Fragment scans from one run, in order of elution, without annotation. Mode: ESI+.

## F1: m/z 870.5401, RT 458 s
strong (>30%): 184.073
medium (5-30%): 95.869 111.082 159.120 185.078 243.139 262.131 293.117 313.276 339.293 342.328 380.792 381.188 491.396 618.378 630.414 685.464 698.300 772.429 832.473 834.510 836.441 836.535 846.677 851.523 855.509 868.530 870.553

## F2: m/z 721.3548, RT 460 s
strong (>30%): 184.074 283.019 461.324 721.351
medium (5-30%): 46.072 81.072 95.880 104.110 191.063 228.143 230.081 283.073 284.022 285.024 341.304 347.218 354.202 395.202 439.343 462.327 463.346 479.327 490.304 605.305 610.309 620.287 683.353 702.402

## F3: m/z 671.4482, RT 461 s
strong (>30%): 347.219
medium (5-30%): 184.074 347.293 348.225 349.227 350.312
weak (<5%): 346.810 485.315

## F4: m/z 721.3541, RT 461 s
strong (>30%): 184.073 721.352
medium (5-30%): 99.050 123.140 176.998 185.076 185.107 207.995 236.090 282.124 283.019 284.029 341.303 347.215 379.247 395.239 399.250 439.352 440.338 461.322 462.323 465.230 483.270 525.380 567.106 579.395 583.291 719.475

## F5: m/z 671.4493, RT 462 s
strong (>30%): 347.220
medium (5-30%): 86.096 123.121 137.059 184.074 186.118 253.023 282.960 341.329 348.223 350.297 403.049 423.180 477.245 477.352 478.362 484.367 553.433 614.328 669.339
weak (<5%): 164.932 207.061 347.123 347.149 351.246 387.189 548.343 664.421

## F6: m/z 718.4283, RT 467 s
strong (>30%): 184.073 535.361 659.351
medium (5-30%): 86.104 93.071 137.066 185.080 250.814 275.130 283.014 300.163 341.299 363.253 375.078 439.344 461.323 465.244 506.352 519.370 536.360 537.372 613.376 660.361 660.445 661.354 675.314 716.400 718.420

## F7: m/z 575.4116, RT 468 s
strong (>30%): 575.412
medium (5-30%): 110.951 140.071 141.070 150.133 152.108 171.077 184.070 201.078 208.984 257.234 260.101 292.992 305.209 317.018 322.163 341.182 341.296 362.890 364.285 413.290 416.192 439.356 453.694 493.223 514.262 544.254 573.367

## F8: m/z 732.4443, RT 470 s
strong (>30%): 184.072
medium (5-30%): 91.068 98.039 113.063 125.007 198.081 199.092 217.243 227.145 236.943 246.986 276.061 354.296 405.295 431.307 441.343 533.365 541.369 549.373 549.502 550.398 573.386 587.379 609.371 672.333 673.376 712.424 714.383

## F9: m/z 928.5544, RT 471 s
strong (>30%): 184.074
medium (5-30%): 86.094 185.076 185.109 278.165 306.084 338.265 341.307 349.147 372.705 469.929 506.348 528.413 549.129 592.956 614.189 630.368 644.377 693.461 775.409 837.108 849.380 867.276 896.431 911.557 912.593 924.013 928.561

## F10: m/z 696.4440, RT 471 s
strong (>30%): 184.073
medium (5-30%): 86.096 99.121 136.857 146.981 177.053 185.078 215.164 222.080 242.297 273.102 277.138 322.091 337.100 341.196 351.255 353.252 373.124 395.314 396.306 506.360 508.360 509.377 512.345 518.344 519.028 577.520 694.418

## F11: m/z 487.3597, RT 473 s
strong (>30%): 487.360
medium (5-30%): 128.079 155.961 157.083 163.012 181.021 184.075 203.044 215.132 229.084 250.041 259.057 273.014 299.275 304.126 309.058 312.225 320.965 332.187 357.991 382.264 388.958 396.174 437.463 477.309 480.363 485.299

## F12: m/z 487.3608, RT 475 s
strong (>30%): 487.360
medium (5-30%): 95.049 109.105 136.072 183.038 183.113 186.038 207.035 213.944 222.258 230.045 242.990 254.144 284.973 312.257 330.197 332.009 351.256 352.244 368.137 369.374 403.052 419.849 428.216 447.133 447.284 478.317 483.719

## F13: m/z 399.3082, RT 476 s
strong (>30%): 399.305
medium (5-30%): 77.040 93.069 124.998 133.060 145.098 159.122 163.025 173.943 174.020 184.073 205.239 208.938 211.165 223.154 224.170 227.082 237.148 250.166 253.957 255.232 268.259 296.298 307.170 343.222 363.302 364.330 397.413

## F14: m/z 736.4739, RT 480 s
strong (>30%): 184.074 686.444
medium (5-30%): 86.097 118.121 125.003 146.074 185.074 425.210 503.359 687.442 734.469
weak (<5%): 72.030 87.050 91.981 102.063 104.108 186.083 313.291 355.329 361.134 407.214 426.215 487.144 490.330 533.387 554.373 688.480 716.376

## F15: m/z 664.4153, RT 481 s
strong (>30%): 184.074
medium (5-30%): 104.105 125.005 133.090 137.022 141.072 185.071 195.132 228.083 238.921 278.221 304.983 311.248 339.227 341.340 345.964 351.242 352.256 365.214 377.323 412.332 441.330 477.318 479.344 481.345 492.759 661.473 664.420

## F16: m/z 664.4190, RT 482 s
strong (>30%): 184.073
medium (5-30%): 95.086 133.065 137.068 148.051 174.098 180.044 185.072 192.070 208.964 225.118 244.860 253.109 310.059 311.257 336.122 377.306 378.268 381.212 384.140 430.445 454.795 477.349 479.375 522.387 530.852 566.543 629.297

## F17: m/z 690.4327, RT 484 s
strong (>30%): 184.073
medium (5-30%): 109.099 111.081 114.050 124.998 137.061 174.056 181.134 182.960 185.078 186.078 193.157 256.128 294.965 308.039 313.112 341.314 354.831 424.167 495.375 498.796 506.381 509.253 516.360 551.394 571.146 688.446 690.437

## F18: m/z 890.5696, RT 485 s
strong (>30%): 184.074
medium (5-30%): 86.096 104.110 185.076 537.396 538.402 539.394 874.584 884.450 888.570 890.570
weak (<5%): 75.061 87.043 161.099 169.802 299.126 341.305 506.350 515.394 663.422 665.411 836.565 870.571 875.564 884.521 886.509

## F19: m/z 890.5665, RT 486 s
strong (>30%): 184.072 537.394
medium (5-30%): 104.104 126.899 133.065 137.099 155.012 165.070 184.037 185.075 192.109 313.275 341.312 341.354 390.203 432.195 489.354 506.381 524.195 539.077 834.461 836.482 837.074 854.556 870.537 872.560 888.556 890.564

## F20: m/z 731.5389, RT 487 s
strong (>30%): 184.074 377.265 378.269
medium (5-30%): 104.102 104.937 168.079 177.087 213.018 335.223 374.273 376.009 379.275 395.221 423.364 503.383 613.396 672.389 673.378 674.421
weak (<5%): 125.000 134.069 158.126 242.120 266.118 319.219 320.954 389.257 491.458

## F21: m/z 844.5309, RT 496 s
strong (>30%): 184.073
medium (5-30%): 105.110 116.897 119.969 140.904 155.019 172.076 193.124 246.015 270.978 283.177 339.286 341.295 342.302 409.242 451.156 479.331 493.041 537.400 590.466 615.323 785.472 808.553 814.474 826.523 828.525 841.508 844.528

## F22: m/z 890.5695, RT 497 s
strong (>30%): 184.074
medium (5-30%): 117.059 125.005 125.094 133.085 135.921 151.121 155.012 157.123 273.171 298.145 325.170 339.295 429.760 455.333 522.365 539.183 594.365 625.403 703.453 752.456 809.011 856.577 870.534 873.567 888.543 888.677 890.567

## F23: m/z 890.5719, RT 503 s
strong (>30%): 184.073
medium (5-30%): 136.077 155.012 185.071 205.126 219.104 277.215 293.216 341.301 363.155 378.361 461.962 494.380 506.371 535.313 537.388 595.302 663.489 709.470 715.451 788.652 800.503 871.510 872.445 872.542 887.563 888.567 890.581

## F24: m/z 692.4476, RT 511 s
strong (>30%): 184.074
medium (5-30%): 86.103 185.077 186.075 189.164 249.048 318.956 333.241 334.242 335.297 343.185 351.152 354.296 363.296 413.216 421.248 447.314 449.907 461.193 491.405 503.370 528.162 534.425 603.353 623.312 689.469 689.513 692.454

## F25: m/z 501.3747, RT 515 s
strong (>30%): 501.373
medium (5-30%): 115.964 122.064 147.053 168.079 168.980 169.994 197.006 219.004 219.982 244.850 275.265 283.047 290.215 294.962 306.788 307.161 327.224 333.101 343.193 354.210 372.234 417.020 433.113 444.196 447.276 456.327 485.944

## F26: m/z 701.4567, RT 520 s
strong (>30%): 184.074 517.382 701.456
medium (5-30%): 47.971 93.069 117.087 125.005 149.085 153.097 155.148 185.075 193.116 218.017 333.195 343.075 346.235 355.183 373.316 381.274 439.332 482.326 516.816 518.397 561.416 641.389 642.377 686.449 699.431

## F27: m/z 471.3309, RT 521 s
strong (>30%): 251.047 363.169 471.330
medium (5-30%): 46.932 81.072 83.047 91.055 110.108 117.059 123.109 135.033 140.071 147.034 153.129 155.138 163.056 177.167 178.166 187.029 189.014 230.757 236.023 243.968 307.110 353.264 363.238 419.211 419.253

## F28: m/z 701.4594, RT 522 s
strong (>30%): 184.073 701.453
medium (5-30%): 98.982 124.934 128.057 146.986 164.100 175.043 178.099 185.077 243.118 279.260 287.178 310.244 335.207 339.286 345.243 348.264 379.276 389.220 391.207 391.263 401.179 518.392 548.086 561.408 594.909 699.463

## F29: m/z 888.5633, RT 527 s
strong (>30%): 184.074
medium (5-30%): 86.094 128.830 133.109 149.059 151.112 152.039 173.100 183.103 185.075 244.167 253.979 304.806 367.166 537.385 625.106 669.910 704.920 742.544 822.525 825.498 844.574 859.527 870.576 872.556 885.503 886.763 888.555

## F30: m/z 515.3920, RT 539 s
strong (>30%): 515.390
medium (5-30%): 105.072 113.092 115.018 135.120 141.091 161.024 164.929 165.164 184.888 197.089 200.095 239.243 256.267 257.246 283.271 284.289 285.137 289.119 313.101 364.167 369.225 386.774 397.302 469.315 506.363 512.360 513.347

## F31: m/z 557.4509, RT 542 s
strong (>30%): 301.211
medium (5-30%): 81.072 147.082 191.033 228.146 263.130 293.104 299.117 302.212 303.222 337.140 410.288 413.277 539.358
weak (<5%): 120.091 137.054 179.072 277.211 319.217 371.157 491.357

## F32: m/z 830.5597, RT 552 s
strong (>30%): 184.074
medium (5-30%): 70.921 79.880 125.003 185.078 193.105 233.179 286.832 294.204 305.202 341.323 345.251 345.285 355.173 380.929 428.303 439.334 466.116 506.382 533.365 564.194 613.368 645.476 772.513 816.522 828.553 828.671 830.555

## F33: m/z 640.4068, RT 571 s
strong (>30%): 87.043 203.128 640.404
medium (5-30%): 139.074 151.062 184.086 200.116 201.122 204.124 231.152 242.287 285.808 287.178 287.683 320.210 326.149 342.224 399.231 417.266 430.732 463.085 516.309 597.795 607.168 620.262 633.431 637.405 638.429

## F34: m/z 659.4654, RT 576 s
strong (>30%): 495.262 551.330 659.468
medium (5-30%): 89.063 101.096 117.097 172.110 176.134 177.137 184.071 203.126 227.128 269.164 282.184 289.179 312.287 313.280 339.183 341.302 352.905 421.974 439.206 467.373 493.358 607.325 607.380 620.000 630.154

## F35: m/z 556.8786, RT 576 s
strong (>30%): 87.043 157.122 158.126 175.101 175.130 177.122 184.889 185.892 235.165 272.967 273.132 273.210 284.811 285.916 305.062 311.288 329.193 333.852 354.980 356.195 411.262 414.967 419.328 423.322 554.367 554.840 554.882 555.355

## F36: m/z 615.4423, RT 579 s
strong (>30%): 615.443
medium (5-30%): 101.060 156.953 163.076 239.154 241.027 241.187 307.150 310.829 311.271 312.967 313.270 345.184 351.108 352.857 358.758 373.174 388.806 400.805 415.256 422.264 429.278 451.304 473.318 571.474 612.398 613.342 613.505

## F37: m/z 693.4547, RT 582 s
strong (>30%): 691.518 693.457
medium (5-30%): 115.082 122.891 136.060 137.865 149.175 184.071 185.123 189.112 190.915 227.132 242.300 258.971 281.127 311.302 349.656 353.234 388.253 420.383 484.377 505.350 506.372 689.492 690.454 690.504 691.460 691.471

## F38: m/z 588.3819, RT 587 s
strong (>30%): 588.383
medium (5-30%): 119.087 147.053 157.120 158.126 176.073 177.119 190.898 198.859 213.183 225.049 263.262 305.167 315.154 352.778 359.203 371.306 402.721 427.759 453.240 453.803 455.324 507.620 512.500 565.388 572.424 585.448 585.895

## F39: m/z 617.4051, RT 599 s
strong (>30%): 615.582 617.405
medium (5-30%): 109.064 157.121 164.093 166.806 173.116 203.124 206.140 213.047 215.162 216.921 227.955 233.176 235.157 260.124 277.221 302.963 370.794 383.325 417.109 458.997 489.821 541.992 557.434 614.408 615.443 615.669

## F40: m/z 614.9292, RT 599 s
strong (>30%): 107.084 115.075 150.063 157.123 159.140 162.908 175.136 177.114 203.129 215.165 216.927 271.145 277.145 282.813 286.808 371.238 373.244 374.970 388.289 400.785 425.826 585.393 595.370 597.468 611.371 611.430 611.906 612.394

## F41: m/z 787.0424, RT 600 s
strong (>30%): 124.084 184.073 233.171
medium (5-30%): 78.001 157.105 175.134 186.082 186.131 190.119 197.229 203.129 215.145 216.157 255.154 291.215 307.976 380.207 389.269 529.319 592.385 621.423 639.481 663.450 768.573 779.068 784.584 785.488 787.047

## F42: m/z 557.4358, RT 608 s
strong (>30%): 557.438
medium (5-30%): 87.047 119.091 181.951 184.896 216.110 229.126 264.276 275.170 280.261 284.807 295.201 298.289 318.981 352.801 368.871 396.337 396.970 428.801 429.196 442.070 458.976 497.536 513.344 515.328 554.379 554.858 555.408

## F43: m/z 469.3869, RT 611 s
strong (>30%): 469.387
medium (5-30%): 82.951 137.132 140.964 144.106 166.055 172.038 303.365 336.200 357.142 371.231 385.034 411.312 412.200 425.289 427.148 433.457 444.800 466.534 467.340 467.791 467.822
weak (<5%): 80.945 184.886 198.838 214.134

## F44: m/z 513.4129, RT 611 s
strong (>30%): 513.411
medium (5-30%): 95.090 123.114 179.099 181.094 184.886 211.125 213.010 229.250 252.869 282.810 283.266 298.183 307.795 325.853 355.847 359.792 375.024 407.772 426.717 438.821 444.909 456.977 459.479 469.392 509.895 511.359 511.405

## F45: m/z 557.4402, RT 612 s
strong (>30%): 557.435
medium (5-30%): 87.045 153.053 203.113 222.982 249.055 282.278 284.814 286.812 297.199 312.293 328.939 331.001 341.781 352.029 373.144 436.891 441.298 444.867 457.296 487.453 499.268 502.440 510.542 513.389 536.354 554.354 555.435

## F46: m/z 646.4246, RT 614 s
strong (>30%): 264.267 643.453 646.426
medium (5-30%): 108.090 140.063 215.157 226.944 234.998 235.162 240.191 254.813 266.263 282.280 286.821 289.193 293.198 293.706 360.764 415.251 436.399 476.415 477.001 478.361 479.300 486.048 612.608 629.072 644.460

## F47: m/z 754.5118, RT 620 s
strong (>30%): 82.949 87.045 121.104 184.069 200.120 203.127 229.138 229.198 258.158 258.882 261.169 285.822 289.138 316.217 336.807 359.200 362.272 379.912 394.296 417.255 447.919 475.292 487.337 515.037 533.303 567.370 669.425 751.784

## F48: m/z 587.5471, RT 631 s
strong (>30%): 587.547
medium (5-30%): 109.078 137.134 158.968 184.891 191.069 192.007 236.968 239.902 252.960 273.142 281.837 285.812 291.921 310.318 311.061 311.180 365.253 367.162 418.767 419.988 421.233 422.109 423.017 428.151 448.290 495.326 569.044

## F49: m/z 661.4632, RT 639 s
strong (>30%): 661.464
medium (5-30%): 44.986 87.043 109.102 195.100 218.244 219.076 226.957 239.241 250.259 270.891 284.813 313.281 318.993 343.028 365.295 396.053 405.227 431.024 439.207 441.474 461.540 477.437 489.361 494.342 569.282 615.281 617.358

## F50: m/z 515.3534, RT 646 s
strong (>30%): 515.359
medium (5-30%): 146.919 148.872 158.026 211.796 244.844 250.925 260.971 286.997 287.159 295.146 312.968 319.813 356.230 363.170 363.792 375.945 381.830 395.313 426.795 434.998 443.924 453.791 454.372 471.824 474.405 512.551 513.391

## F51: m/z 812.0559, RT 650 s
strong (>30%): 87.046 200.121 203.129 261.171 489.773
medium (5-30%): 145.081 159.150 177.856 215.186 229.139 233.178 254.833 258.166 258.198 279.198 287.186 310.879 330.220 345.230 374.243 388.274 414.771 475.055 475.302 495.349 589.352 808.522 809.953

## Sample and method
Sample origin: Mus musculus
MS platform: maXis
Sex: female
Genotype: specific pathogen free
Extract: ethanol-water (9:1)
Health: healthy
Method: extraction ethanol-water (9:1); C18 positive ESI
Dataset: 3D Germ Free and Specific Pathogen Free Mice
